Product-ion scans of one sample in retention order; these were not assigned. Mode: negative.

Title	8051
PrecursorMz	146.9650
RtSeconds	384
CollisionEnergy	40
mass/charge Height
61.9872 100
$$$$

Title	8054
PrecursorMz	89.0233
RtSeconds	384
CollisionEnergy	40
mass/charge Height
71.0127 3
72.1510 1
72.1786 2
87.0075 3
89.0233 100
$$$$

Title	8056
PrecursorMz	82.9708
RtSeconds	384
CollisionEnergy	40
mass/charge Height
54.4508 100
55.0198 91
56.5334 92
59.3058 97
60.4123 88
61.0936 100
64.8548 91
68.3669 89
74.0677 90
76.7054 98
$$$$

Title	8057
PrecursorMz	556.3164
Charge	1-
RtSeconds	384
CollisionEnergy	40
mass/charge Height
61.9873 9
78.9579 12
224.0679 8
281.2484 100
282.2519 16
303.0945 5
506.3249 78
507.3277 15
$$$$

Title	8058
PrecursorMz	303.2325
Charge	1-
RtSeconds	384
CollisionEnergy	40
mass/charge Height
59.0129 6
92.9273 7
94.9238 7
259.2425 8
269.1282 2
303.2328 100
$$$$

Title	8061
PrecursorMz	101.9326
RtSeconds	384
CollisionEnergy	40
mass/charge Height
100.9248 32
101.9340 100
$$$$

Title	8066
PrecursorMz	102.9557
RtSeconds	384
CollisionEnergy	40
mass/charge Height
61.9874 96
74.9610 100
80.1164 96
$$$$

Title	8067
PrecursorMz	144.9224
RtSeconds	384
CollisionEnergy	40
mass/charge Height
61.9872 100
100.9322 4
115.9194 5
$$$$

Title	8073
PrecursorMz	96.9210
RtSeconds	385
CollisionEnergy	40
mass/charge Height
78.9575 38
96.9211 100
$$$$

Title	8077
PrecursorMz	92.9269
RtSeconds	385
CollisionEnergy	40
mass/charge Height
92.9270 100
$$$$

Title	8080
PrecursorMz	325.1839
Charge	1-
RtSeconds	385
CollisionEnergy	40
mass/charge Height
92.9271 2
183.0114 39
184.0172 7
197.0271 2
325.1841 100
$$$$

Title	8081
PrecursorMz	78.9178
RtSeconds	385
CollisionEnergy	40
mass/charge Height
78.9178 100
78.9395 1
78.9580 1
$$$$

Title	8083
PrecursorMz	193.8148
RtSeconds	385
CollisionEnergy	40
mass/charge Height
158.8458 10
160.8414 100
$$$$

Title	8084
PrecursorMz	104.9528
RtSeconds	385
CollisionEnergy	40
mass/charge Height
80.7794 100
95.5644 92
$$$$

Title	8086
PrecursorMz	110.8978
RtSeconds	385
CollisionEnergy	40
mass/charge Height
56.8992 48
68.9944 86
78.9490 41
110.8983 100
$$$$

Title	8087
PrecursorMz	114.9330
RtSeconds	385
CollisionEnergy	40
mass/charge Height
99.9247 100
100.9249 6
114.9331 7
$$$$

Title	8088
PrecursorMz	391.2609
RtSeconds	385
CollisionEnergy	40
mass/charge Height
219.0131 46
221.9220 43
385.6799 56
391.2646 100
$$$$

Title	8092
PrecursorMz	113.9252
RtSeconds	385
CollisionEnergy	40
mass/charge Height
97.9301 11
99.9246 100
113.9252 33
$$$$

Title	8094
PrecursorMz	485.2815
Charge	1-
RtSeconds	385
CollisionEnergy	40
mass/charge Height
53.9177 3
53.9242 2
54.0300 1
62.9631 4
78.9575 2
280.1231 2
421.3105 1
469.2516 8
470.2557 3
485.2814 100
$$$$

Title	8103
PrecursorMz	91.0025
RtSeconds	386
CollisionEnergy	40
mass/charge Height
59.7213 100
$$$$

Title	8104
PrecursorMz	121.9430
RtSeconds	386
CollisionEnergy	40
mass/charge Height
61.9873 100
$$$$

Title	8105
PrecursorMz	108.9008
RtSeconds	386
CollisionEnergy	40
mass/charge Height
86.6793 33
108.9003 100
$$$$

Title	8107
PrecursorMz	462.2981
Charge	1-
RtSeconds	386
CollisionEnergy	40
mass/charge Height
78.9579 82
94.9238 4
121.9998 4
140.0111 26
152.9940 4
183.0530 4
196.0369 26
265.2535 14
462.2987 100
$$$$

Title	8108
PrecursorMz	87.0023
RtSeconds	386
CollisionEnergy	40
mass/charge Height
50.1766 1
60.4181 1
71.0127 3
87.0023 100
$$$$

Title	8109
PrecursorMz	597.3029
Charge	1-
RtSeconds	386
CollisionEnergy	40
mass/charge Height
78.9580 43
94.9242 11
96.9688 8
152.9949 45
241.0104 28
281.2492 61
282.2533 14
303.1066 5
315.0446 6
597.3041 100
$$$$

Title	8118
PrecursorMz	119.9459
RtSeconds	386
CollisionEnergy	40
mass/charge Height
61.9872 100
$$$$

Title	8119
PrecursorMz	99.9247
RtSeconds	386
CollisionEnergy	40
mass/charge Height
83.9297 1
99.9247 100
$$$$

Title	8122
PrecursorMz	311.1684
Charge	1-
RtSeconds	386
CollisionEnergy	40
mass/charge Height
61.9874 5
92.9268 4
119.9459 7
121.9430 3
182.9732 2
183.0111 42
184.0165 9
197.0273 2
303.0967 2
311.1687 100
$$$$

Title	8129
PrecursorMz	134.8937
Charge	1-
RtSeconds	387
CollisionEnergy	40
mass/charge Height
99.9247 4
134.8937 100
$$$$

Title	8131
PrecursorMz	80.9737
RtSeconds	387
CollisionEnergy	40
mass/charge Height
80.9157 100
80.9376 1
$$$$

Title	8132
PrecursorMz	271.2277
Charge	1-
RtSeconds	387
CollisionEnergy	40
mass/charge Height
92.9270 4
94.9239 9
96.9210 2
223.2063 3
225.2218 54
226.2251 9
271.2277 100
$$$$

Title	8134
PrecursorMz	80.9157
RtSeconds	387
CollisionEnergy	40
mass/charge Height
80.9157 100
80.9387 1
$$$$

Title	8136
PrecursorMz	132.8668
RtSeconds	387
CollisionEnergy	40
mass/charge Height
99.9247 36
100.9328 17
115.9196 100
116.9197 14
132.8667 33
$$$$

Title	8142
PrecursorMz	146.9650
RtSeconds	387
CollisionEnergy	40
mass/charge Height
61.9873 100
$$$$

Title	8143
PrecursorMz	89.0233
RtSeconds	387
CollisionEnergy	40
mass/charge Height
63.1906 1
71.0123 2
87.0075 3
89.0232 100
$$$$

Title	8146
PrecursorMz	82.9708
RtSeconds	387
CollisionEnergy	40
mass/charge Height
55.6621 100
60.3846 98
77.0370 90
$$$$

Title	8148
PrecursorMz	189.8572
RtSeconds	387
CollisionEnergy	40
mass/charge Height
61.9873 18
143.8643 100
145.8619 15
161.8748 12
189.8582 11
$$$$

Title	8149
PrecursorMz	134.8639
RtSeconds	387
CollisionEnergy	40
mass/charge Height
99.9246 100
134.8673 72
$$$$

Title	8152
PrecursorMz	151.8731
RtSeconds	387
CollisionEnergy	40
mass/charge Height
92.9268 27
94.9239 51
109.0284 3
118.8989 13
120.8956 3
151.8731 100
$$$$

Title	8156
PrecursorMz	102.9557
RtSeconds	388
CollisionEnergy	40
mass/charge Height
57.7207 72
61.9878 89
74.9608 100
91.6979 67
$$$$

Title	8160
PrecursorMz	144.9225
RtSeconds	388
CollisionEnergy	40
mass/charge Height
61.9872 100
$$$$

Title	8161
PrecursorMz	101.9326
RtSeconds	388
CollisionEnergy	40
mass/charge Height
68.3123 5
97.1959 5
101.9340 100
$$$$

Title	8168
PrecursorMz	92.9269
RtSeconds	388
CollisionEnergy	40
mass/charge Height
92.9269 100
$$$$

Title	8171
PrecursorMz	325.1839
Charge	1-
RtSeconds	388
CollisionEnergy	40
mass/charge Height
59.0127 3
92.9269 4
183.0114 37
184.0173 7
197.0278 2
325.1844 100
$$$$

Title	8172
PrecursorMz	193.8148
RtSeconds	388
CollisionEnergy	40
mass/charge Height
158.8458 10
160.8413 100
193.8150 4
$$$$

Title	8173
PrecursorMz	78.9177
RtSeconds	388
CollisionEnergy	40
mass/charge Height
78.8960 1
78.9178 100
78.9580 1
$$$$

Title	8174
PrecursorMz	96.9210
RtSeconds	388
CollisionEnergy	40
mass/charge Height
75.3838 7
78.9584 35
80.1420 10
96.9211 100
$$$$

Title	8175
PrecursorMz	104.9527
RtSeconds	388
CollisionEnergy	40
mass/charge Height
60.4211 100
80.1427 79
101.8547 79
$$$$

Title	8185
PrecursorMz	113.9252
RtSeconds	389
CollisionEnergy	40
mass/charge Height
97.9302 10
99.9247 100
113.9252 35
$$$$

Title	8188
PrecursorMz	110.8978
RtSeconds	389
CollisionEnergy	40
mass/charge Height
61.0802 21
68.9945 100
93.9739 20
110.8977 67
$$$$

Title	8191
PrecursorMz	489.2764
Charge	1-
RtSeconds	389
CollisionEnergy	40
mass/charge Height
267.0808 5
268.0856 5
283.1103 100
284.1144 12
$$$$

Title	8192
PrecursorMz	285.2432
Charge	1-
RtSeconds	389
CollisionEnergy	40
mass/charge Height
92.9269 100
94.9239 77
150.8860 6
152.8820 16
210.8412 12
239.2379 38
240.2404 10
285.2443 75
$$$$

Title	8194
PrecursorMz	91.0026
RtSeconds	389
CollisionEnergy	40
mass/charge Height
53.2364 83
68.0619 100
83.5213 95
83.7414 87
$$$$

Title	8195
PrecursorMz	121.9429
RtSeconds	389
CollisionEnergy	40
mass/charge Height
61.9872 100
$$$$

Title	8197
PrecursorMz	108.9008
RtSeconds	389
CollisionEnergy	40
mass/charge Height
50.4723 21
50.5081 26
108.9007 100
$$$$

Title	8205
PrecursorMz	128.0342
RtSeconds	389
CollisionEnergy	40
mass/charge Height
61.9871 100
82.1156 8
88.0393 12
128.0342 78
$$$$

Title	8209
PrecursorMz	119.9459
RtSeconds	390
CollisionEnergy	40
mass/charge Height
61.9872 100
$$$$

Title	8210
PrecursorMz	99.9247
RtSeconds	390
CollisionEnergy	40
mass/charge Height
99.9246 100
99.9479 2
$$$$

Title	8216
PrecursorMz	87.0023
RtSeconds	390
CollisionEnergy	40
mass/charge Height
71.0126 2
87.0023 100
$$$$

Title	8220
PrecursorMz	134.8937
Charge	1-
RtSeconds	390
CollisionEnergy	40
mass/charge Height
99.9246 4
134.8936 100
$$$$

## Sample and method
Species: Homo sapiens
Acquired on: Thermo Q Exactive HF-X Orbitrap
Preparation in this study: Cells quenched in liquid nitrogen, ground and extracted with methanol:water 4:1 with internal standards, ultrasonicated, centrifuged; reversed-phase UPLC (HSS T3) with Q Exactive HF-X, positive and negative ion modes.
Material: gastric cancer cells
Strain: SNU-668 Erastin-resistant
Genotype: non-targeting control shRNA
Method: negative ion mode
Sample: sample source: NC4
Dataset: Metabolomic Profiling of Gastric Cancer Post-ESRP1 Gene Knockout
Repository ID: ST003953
